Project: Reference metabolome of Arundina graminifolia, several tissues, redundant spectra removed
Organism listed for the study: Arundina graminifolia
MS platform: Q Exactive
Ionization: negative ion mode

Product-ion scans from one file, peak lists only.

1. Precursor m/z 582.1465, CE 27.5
m/e,int
59.014,4
61.988,91
71.014,2
101.025,2
213.056,11
241.051,33
256.074,80
257.079,4
271.098,100
272.101,5
435.296,4
475.161,20

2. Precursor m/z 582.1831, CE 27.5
m/e,int
61.988,100
165.055,2
303.033,2
495.133,2

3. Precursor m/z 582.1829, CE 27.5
m/e,int
61.988,100
116.928,2

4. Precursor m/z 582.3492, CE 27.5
m/e,int
61.988,100
79.957,2
80.965,14
94.981,3
164.986,2
225.007,5

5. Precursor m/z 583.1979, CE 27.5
m/e,int
78.959,100
96.970,5
99.926,10
115.921,34
116.929,28
152.996,38
171.006,5
172.955,8
178.884,12
179.892,32
180.900,21
196.895,41
235.919,9
236.926,24
255.233,26
283.264,8
475.156,11
483.271,7
492.160,9
535.176,6
547.176,6
583.198,97

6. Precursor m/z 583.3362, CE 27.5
m/e,int
61.988,100

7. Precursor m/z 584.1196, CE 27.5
m/e,int
53.909,2
61.988,100
238.795,2
334.784,3
490.101,3
491.078,3
506.101,4
521.124,21
522.126,3

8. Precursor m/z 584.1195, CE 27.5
m/e,int
61.988,100
432.066,2
490.107,2
506.099,5
521.125,27
522.130,3

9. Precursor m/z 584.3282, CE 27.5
m/e,int
61.988,100

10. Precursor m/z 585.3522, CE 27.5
m/e,int
61.988,100

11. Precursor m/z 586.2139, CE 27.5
m/e,int
61.988,100
69.492,2

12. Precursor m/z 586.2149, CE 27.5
m/e,int
59.014,3
61.988,100
71.014,2
217.035,2
379.088,3
380.091,4

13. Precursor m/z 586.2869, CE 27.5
m/e,int
61.988,100
72.993,48
73.030,3
100.904,2
113.996,4
156.006,10
174.017,19
277.217,16
423.274,5
456.198,2
463.269,8

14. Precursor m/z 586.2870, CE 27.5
m/e,int
61.988,100
113.996,2
156.007,4
174.017,23
279.232,7
366.007,2
423.276,2
463.269,3
504.308,3

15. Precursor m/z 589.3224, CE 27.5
m/e,int
69.199,3
72.993,2
75.009,100

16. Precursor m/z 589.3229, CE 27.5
m/e,int
72.993,2
75.009,100

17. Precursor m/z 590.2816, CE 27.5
m/e,int
61.988,100

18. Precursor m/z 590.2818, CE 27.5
m/e,int
61.988,100

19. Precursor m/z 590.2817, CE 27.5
m/e,int
61.988,100

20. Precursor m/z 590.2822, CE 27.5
m/e,int
61.988,100

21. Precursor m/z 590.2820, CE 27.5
m/e,int
61.988,100

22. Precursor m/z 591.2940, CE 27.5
m/e,int
59.014,100
61.988,54
68.907,9
78.959,27
152.996,24
154.982,9
179.859,11
277.216,53
306.121,9
371.924,9
442.004,12

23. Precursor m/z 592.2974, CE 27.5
m/e,int
61.988,100

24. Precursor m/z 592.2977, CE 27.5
m/e,int
61.988,100

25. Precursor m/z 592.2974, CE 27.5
m/e,int
61.988,100
121.030,2
209.046,2
284.032,4

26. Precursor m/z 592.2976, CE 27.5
m/e,int
61.988,100
121.029,6
209.045,4
255.030,2
447.333,2

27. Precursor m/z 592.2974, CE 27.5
m/e,int
61.988,100
121.030,3

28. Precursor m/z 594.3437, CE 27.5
m/e,int
61.988,100
178.100,2
179.107,11
191.108,2
355.228,25
356.231,2

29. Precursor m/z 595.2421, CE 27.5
m/e,int
59.014,3
61.988,7
119.050,4
120.022,2
121.030,100
122.033,3
125.025,4
149.024,8
167.035,5
193.014,4
209.045,90
210.048,3
313.069,13
343.082,3
475.123,4

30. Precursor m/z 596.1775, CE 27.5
m/e,int
61.988,100
227.070,3
596.185,4

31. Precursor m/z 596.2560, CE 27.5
m/e,int
61.988,100

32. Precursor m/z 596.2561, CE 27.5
m/e,int
59.014,8
61.988,100
71.014,3
89.025,2
93.034,3
119.050,14
120.054,5
131.014,3
151.004,2
175.004,12
176.007,6
193.014,3
269.045,2
270.048,2
295.061,9
296.065,14
313.072,6
314.075,8
344.085,2
416.108,3
476.128,10

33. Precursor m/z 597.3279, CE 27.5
m/e,int
61.988,3
113.996,4
174.017,100
175.021,3
537.301,3

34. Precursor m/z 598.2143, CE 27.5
m/e,int
61.988,100

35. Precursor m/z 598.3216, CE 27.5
m/e,int
59.014,4
61.988,16
78.959,40
80.963,10
82.954,15
84.009,100
84.951,5
96.970,9
152.996,49
153.999,13
155.000,21
241.012,7
242.015,5
243.017,8
253.092,5
277.217,31
279.233,11
280.236,27
281.239,14
282.242,7
317.052,6
318.057,5

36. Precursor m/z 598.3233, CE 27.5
m/e,int
61.988,17
78.959,98
80.963,18
82.954,18
84.009,100
84.951,9
96.969,23
152.996,93
153.999,28
155.000,48
241.011,12
242.016,12
243.016,12
253.092,7
277.217,51
279.233,26
280.236,57
281.239,30
282.241,16
316.051,9
317.054,15
318.055,8

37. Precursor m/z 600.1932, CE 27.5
m/e,int
61.988,100

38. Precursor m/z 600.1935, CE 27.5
m/e,int
61.988,100

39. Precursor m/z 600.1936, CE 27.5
m/e,int
61.988,100

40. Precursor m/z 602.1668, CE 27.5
m/e,int
61.988,100
539.174,4

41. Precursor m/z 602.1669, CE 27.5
m/e,int
61.988,100

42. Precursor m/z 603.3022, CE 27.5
m/e,int
60.993,10
87.009,3
88.004,15
88.988,56
89.024,100
214.787,2
225.837,2

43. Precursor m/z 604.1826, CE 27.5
m/e,int
61.988,100

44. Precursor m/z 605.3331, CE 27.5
m/e,int
59.014,65
277.217,100
278.220,7

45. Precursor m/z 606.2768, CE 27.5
m/e,int
61.988,100

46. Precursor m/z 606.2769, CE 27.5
m/e,int
59.014,3
61.988,100

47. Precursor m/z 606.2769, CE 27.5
m/e,int
61.988,100

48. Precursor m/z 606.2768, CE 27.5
m/e,int
61.988,100

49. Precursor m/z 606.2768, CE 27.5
m/e,int
61.988,100

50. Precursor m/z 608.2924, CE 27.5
m/e,int
61.988,100

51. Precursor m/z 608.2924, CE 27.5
m/e,int
61.988,100
69.298,2

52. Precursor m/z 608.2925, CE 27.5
m/e,int
61.988,100

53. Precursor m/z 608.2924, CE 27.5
m/e,int
59.014,3
61.988,100
71.014,2
254.019,2
269.045,5
270.049,4
271.061,4
284.068,2
286.084,3
299.092,4
300.095,4
301.108,4

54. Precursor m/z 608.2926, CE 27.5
m/e,int
61.988,100

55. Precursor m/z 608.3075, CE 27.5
m/e,int
61.988,100

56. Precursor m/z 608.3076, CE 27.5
m/e,int
61.988,100
70.073,11
78.959,6
91.903,3
125.025,4
152.997,3
225.018,2
236.217,3
608.299,4

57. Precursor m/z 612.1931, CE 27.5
m/e,int
61.988,100

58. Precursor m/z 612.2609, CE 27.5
m/e,int
99.926,7
116.929,100
116.972,4
117.019,3
117.928,3

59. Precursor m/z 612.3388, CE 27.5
m/e,int
61.988,100

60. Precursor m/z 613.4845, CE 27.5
m/e,int
60.038,2
61.988,7
78.878,2
79.076,2
118.955,3
118.975,2
167.865,2
279.233,100
279.264,5
280.184,2
280.236,7
311.169,4

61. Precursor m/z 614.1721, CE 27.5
m/e,int
61.988,100

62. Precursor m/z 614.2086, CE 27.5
m/e,int
61.988,100

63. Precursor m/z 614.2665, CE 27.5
m/e,int
61.988,100
